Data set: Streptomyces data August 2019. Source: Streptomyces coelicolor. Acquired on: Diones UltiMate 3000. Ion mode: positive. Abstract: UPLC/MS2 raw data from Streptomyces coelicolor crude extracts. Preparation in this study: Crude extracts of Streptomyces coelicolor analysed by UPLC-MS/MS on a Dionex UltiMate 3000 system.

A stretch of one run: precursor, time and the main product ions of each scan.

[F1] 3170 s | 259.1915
mass/charge;Intensity
57.071;10
67.055;21
69.071;24
81.071;32
83.086;22
95.086;63
99.045;12
109.102;47
121.101;11
123.081;11
141.091;33
153.091;9
155.107;30
157.087;12
167.106;52
171.102;63
181.122;23
185.118;54
205.160;9
207.877;8
223.169;100
241.180;10

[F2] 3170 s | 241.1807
mass/charge;Intensity
67.055;10
69.071;8
71.087;8
81.071;29
83.086;10
93.070;9
95.086;37
99.045;7
107.087;7
109.102;26
121.102;8
141.091;9
149.133;7
155.107;17
157.086;9
167.107;35
171.101;49
181.123;11
185.117;36
187.149;7
223.169;100
241.179;25

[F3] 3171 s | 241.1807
mass/charge;Intensity
57.071;12
67.055;15
69.071;11
71.086;10
81.071;32
83.086;28
95.086;51
99.045;8
107.086;13
109.102;34
121.102;12
141.091;28
149.133;10
155.106;13
157.088;12
167.107;44
171.102;53
181.122;12
185.117;42
187.149;10
223.170;100
241.181;32

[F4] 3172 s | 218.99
mass/charge;Intensity
123.837;3
133.168;3
141.001;5
142.014;3
154.942;24
172.952;100
190.963;60
195.969;5

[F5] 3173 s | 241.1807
mass/charge;Intensity
57.071;6
62.024;5
67.055;9
69.071;9
81.071;11
83.087;10
93.071;8
95.087;27
99.045;8
109.102;26
141.092;29
152.182;6
155.107;13
157.086;9
167.107;23
171.102;34
181.123;21
185.118;26
223.169;100
241.181;13

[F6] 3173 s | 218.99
mass/charge;Intensity
87.986;3
95.050;5
117.132;3
154.942;18
172.952;100
190.963;59
211.108;3

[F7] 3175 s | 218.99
mass/charge;Intensity
65.886;2
95.050;4
136.931;4
141.000;3
154.942;23
172.952;100
178.063;3
190.963;60
195.970;3

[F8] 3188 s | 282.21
mass/charge;Intensity
124.040;12
236.200;100
254.212;41
264.196;61

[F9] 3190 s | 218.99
mass/charge;Intensity
141.001;5
145.882;3
154.942;18
161.876;3
172.952;100
190.963;65
195.969;4
203.182;3
208.973;4

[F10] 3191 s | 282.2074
mass/charge;Intensity
52.050;4
118.889;4
124.039;5
236.201;59
254.212;5
264.196;29
282.204;100

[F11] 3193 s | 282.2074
mass/charge;Intensity
96.046;4
123.081;4
124.040;8
194.857;5
236.201;55
254.212;6
264.196;33
269.247;4
282.205;100

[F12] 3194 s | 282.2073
mass/charge;Intensity
63.954;4
64.969;4
95.086;4
96.045;8
121.101;4
166.089;4
201.164;4
236.201;70
264.197;24
282.205;100

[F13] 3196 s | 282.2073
mass/charge;Intensity
53.052;6
96.045;8
121.102;6
124.040;8
236.201;100
264.196;43
282.203;93

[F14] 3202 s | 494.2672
mass/charge;Intensity
59.076;6
69.071;6
94.019;7
110.872;8
129.084;7
132.027;7
188.071;11
198.128;39
202.087;35
256.133;100
288.982;7
433.075;8

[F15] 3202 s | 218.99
mass/charge;Intensity
154.942;20
172.952;100
190.963;60

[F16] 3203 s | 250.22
mass/charge;Intensity
185.927;6
203.939;14
208.944;6
212.971;4
226.955;28
250.216;100

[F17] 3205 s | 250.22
mass/charge;Intensity
123.896;6
203.939;31
208.944;9
226.955;46
250.217;100

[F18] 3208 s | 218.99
mass/charge;Intensity
57.002;3
95.050;3
136.931;4
141.001;3
154.942;17
154.975;3
172.952;100
190.963;66

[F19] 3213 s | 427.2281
mass/charge;Intensity
130.050;20
132.012;42
152.043;3
225.951;4
236.201;7
280.173;100
297.122;4
320.230;4

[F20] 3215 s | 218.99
mass/charge;Intensity
52.921;3
148.158;3
152.157;3
154.942;23
172.952;100
190.963;59

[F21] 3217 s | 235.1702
mass/charge;Intensity
188.924;12
193.931;47
211.941;73
213.180;7
235.169;100

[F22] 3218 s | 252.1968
mass/charge;Intensity
67.055;4
81.071;11
91.055;4
93.071;4
95.086;17
105.071;5
107.086;11
109.102;14
119.087;5
121.102;5
133.101;20
147.117;5
161.096;7
165.091;6
179.107;7
187.917;5
189.164;39
205.928;11
207.175;17
217.158;20
235.169;100
252.195;21

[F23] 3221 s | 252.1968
mass/charge;Intensity
69.071;3
81.071;10
83.087;3
93.071;4
95.086;14
107.086;3
109.102;4
119.086;10
121.102;4
133.102;22
147.118;8
161.096;4
165.092;3
179.107;4
189.164;34
199.150;4
205.929;5
207.174;20
217.159;24
235.169;100
235.192;4
252.196;25

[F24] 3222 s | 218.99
mass/charge;Intensity
54.894;2
59.932;2
95.050;3
141.000;3
152.152;3
154.942;28
172.953;100
190.963;64
195.968;4
197.130;3

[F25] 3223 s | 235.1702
mass/charge;Intensity
179.106;11
188.924;24
193.930;45
211.941;84
235.169;100

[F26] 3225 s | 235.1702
mass/charge;Intensity
158.850;6
167.132;7
179.107;8
188.925;16
193.930;50
197.926;6
211.941;84
235.170;100

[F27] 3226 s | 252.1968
mass/charge;Intensity
67.055;3
81.071;9
91.055;3
93.071;4
95.086;16
105.071;3
107.086;8
109.102;6
119.086;11
121.102;3
133.101;20
147.117;8
161.096;4
165.092;7
179.107;7
189.164;38
199.148;4
205.928;7
207.174;23
217.158;17
235.169;100
252.195;25

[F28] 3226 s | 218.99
mass/charge;Intensity
68.886;3
141.001;5
154.941;21
172.953;100
190.963;65
195.969;4

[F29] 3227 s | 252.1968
mass/charge;Intensity
67.055;4
69.071;2
81.071;7
83.087;3
93.071;6
95.086;13
107.086;7
109.102;6
119.086;10
121.101;6
133.101;16
147.117;9
161.097;10
165.091;4
179.108;3
189.164;33
199.148;4
205.929;4
207.175;18
217.159;19
235.169;100
252.196;25

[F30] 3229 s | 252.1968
mass/charge;Intensity
67.055;3
79.055;3
81.071;9
93.071;3
95.086;12
105.070;3
107.086;9
109.102;4
119.086;8
121.101;4
133.101;20
147.117;9
149.133;4
161.096;4
179.107;10
189.164;35
199.148;3
205.928;9
207.175;17
217.158;18
235.169;100
252.196;24

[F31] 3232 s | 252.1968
mass/charge;Intensity
67.055;5
79.055;4
81.071;5
83.086;3
93.070;5
95.086;8
97.102;4
107.086;7
119.086;6
121.102;8
133.102;22
147.117;6
179.108;5
187.917;5
189.164;35
199.149;4
205.928;7
207.175;23
217.159;20
235.169;100
252.196;26

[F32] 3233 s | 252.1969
mass/charge;Intensity
78.897;4
81.071;9
81.913;4
93.880;4
95.087;11
109.101;8
119.086;7
133.102;20
179.107;5
189.163;35
192.779;7
205.928;10
207.175;10
217.159;23
235.169;100
252.196;25

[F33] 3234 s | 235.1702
mass/charge;Intensity
179.108;11
188.925;27
193.930;49
211.941;96
235.169;100

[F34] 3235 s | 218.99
mass/charge;Intensity
141.001;5
154.942;22
163.980;3
166.123;3
172.952;100
190.963;69
195.968;3

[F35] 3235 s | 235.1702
mass/charge;Intensity
50.073;5
77.961;6
170.915;7
179.107;13
184.080;9
188.925;29
193.930;43
211.941;100
235.169;85

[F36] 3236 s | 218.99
mass/charge;Intensity
136.931;5
154.942;26
172.952;100
190.963;65
195.969;5

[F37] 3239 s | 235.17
mass/charge;Intensity
114.135;6
141.915;7
188.925;30
193.931;49
201.829;7
211.940;81
215.903;7
221.884;7
235.169;100

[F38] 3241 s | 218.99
mass/charge;Intensity
53.022;2
82.073;3
132.037;3
141.001;5
154.942;26
172.952;100
190.963;67
195.968;4

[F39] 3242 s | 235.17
mass/charge;Intensity
52.908;6
102.902;6
161.018;6
177.038;6
179.107;15
188.925;26
193.930;55
211.941;75
235.170;100

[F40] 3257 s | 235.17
mass/charge;Intensity
61.992;6
62.019;7
69.078;7
113.004;7
179.107;8
188.924;20
193.930;45
211.941;76
218.061;8
235.169;100

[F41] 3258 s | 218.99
mass/charge;Intensity
95.050;3
96.860;2
97.022;2
117.043;3
130.152;3
154.941;22
172.952;100
190.963;61
195.968;3

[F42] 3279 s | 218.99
mass/charge;Intensity
82.945;3
136.073;3
141.000;4
154.942;14
172.953;100
180.956;3
190.963;61
195.968;5
208.975;3

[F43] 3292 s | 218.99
mass/charge;Intensity
112.850;3
136.931;3
141.001;6
154.941;26
172.952;100
190.963;62

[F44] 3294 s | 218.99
mass/charge;Intensity
141.001;5
154.942;22
172.953;100
190.963;63
195.969;5

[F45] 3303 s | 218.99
mass/charge;Intensity
53.941;2
60.068;2
64.010;2
136.931;3
143.089;3
154.941;25
172.012;3
172.952;100
190.963;64
195.970;3

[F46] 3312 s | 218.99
mass/charge;Intensity
66.030;3
97.039;3
136.932;4
152.924;3
154.942;21
172.952;100
190.963;58
195.969;6

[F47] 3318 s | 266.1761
mass/charge;Intensity
71.050;6
196.170;8
210.185;10
220.169;7
238.180;100
266.175;24

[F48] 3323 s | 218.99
mass/charge;Intensity
98.935;3
116.940;3
141.002;3
154.941;20
172.952;100
190.963;64
195.968;12
196.902;3
213.980;4

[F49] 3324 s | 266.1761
mass/charge;Intensity
69.910;4
70.066;4
71.050;7
153.127;6
168.139;7
196.171;5
210.186;21
217.939;6
220.171;5
238.180;100
248.202;17
266.176;20

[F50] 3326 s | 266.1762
mass/charge;Intensity
71.050;6
94.874;6
168.138;8
184.971;7
192.139;9
210.187;11
238.180;100
248.201;36
266.176;15

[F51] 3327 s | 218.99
mass/charge;Intensity
95.050;3
120.096;2
136.931;3
154.942;21
172.952;100
182.012;2
190.963;50
195.968;4

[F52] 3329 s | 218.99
mass/charge;Intensity
77.113;3
154.942;20
172.952;100
190.963;54
195.970;3

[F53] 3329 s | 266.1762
mass/charge;Intensity
101.111;6
111.014;5
111.942;6
192.137;40
195.774;6
210.186;8
216.996;6
237.910;6
238.180;63
248.201;100
257.999;6
266.176;8

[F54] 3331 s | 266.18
mass/charge;Intensity
67.052;3
71.087;3
80.898;4
178.122;5
192.139;34
213.053;4
238.181;28
248.201;100

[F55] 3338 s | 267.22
mass/charge;Intensity
102.943;4
125.001;5
163.853;5
192.138;7
193.141;41
202.897;8
210.922;9
212.271;5
220.906;82
238.916;33
249.204;100

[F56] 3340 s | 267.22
mass/charge;Intensity
57.033;3
70.967;3
85.108;3
192.139;8
193.142;26
202.895;8
210.922;6
220.906;71
238.917;31
249.205;100
267.216;8

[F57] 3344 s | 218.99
mass/charge;Intensity
80.057;3
154.943;15
169.792;3
172.952;100
190.216;3
190.963;59
214.828;3

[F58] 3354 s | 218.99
mass/charge;Intensity
95.050;4
136.931;4
141.001;4
154.941;25
172.952;100
190.963;58
195.969;3

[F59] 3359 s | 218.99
mass/charge;Intensity
136.931;5
154.941;25
172.953;100
173.118;3
185.792;4
190.963;62

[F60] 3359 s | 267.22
mass/charge;Intensity
98.936;5
192.139;7
193.142;28
202.895;7
220.906;100
238.918;24
249.205;82
249.986;5
